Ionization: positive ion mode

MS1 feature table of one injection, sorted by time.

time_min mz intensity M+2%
14.05 752.486 9.1e1 -
14.05 280.236 6.3e1 -
14.05 736.473 2.8e1 -
14.05 142.986 2.3e1 -
14.05 673.414 3.1e1 -
14.05 392.271 2.4e1 -
14.06 712.453 6.4e1 -
14.06 399.298 4.8e1 -
14.07 352.316 4.4e1 -
14.07 732.546 3.7e1 -
14.09 284.905 3.6e1 -
14.09 112.515 3.2e1 -
14.10 117.961 3.9e1 -
14.10 736.489 2.9e1 -
14.11 245.874 4.7e1 -
14.11 613.473 4.6e1 -
14.11 139.984 3.8e1 -
14.11 186.982 3.5e1 -
14.11 452.379 2.5e1 -
14.12 772.469 5.8e1 37
14.12 181.121 2.4e1 -
14.13 337.149 3.9e1 -
14.13 614.472 3.5e1 -
14.13 738.491 2.3e1 -
14.14 619.425 4.1e1 -
14.14 343.218 2.5e1 -
14.15 665.397 3.3e1 -
14.15 229.139 2.5e1 -
14.16 177.052 7.4e1 -
14.16 597.382 7.3e1 -
14.16 635.411 5.9e1 -
14.16 245.223 3.4e1 -
14.16 206.098 3.4e1 -
14.16 450.202 2.8e1 -
14.16 408.252 2.8e1 -
14.16 113.014 2.5e1 -
14.16 573.387 9.4e1 -
14.16 597.391 7.8e1 -
14.16 650.408 6.1e1 -
14.16 582.405 4.8e1 -
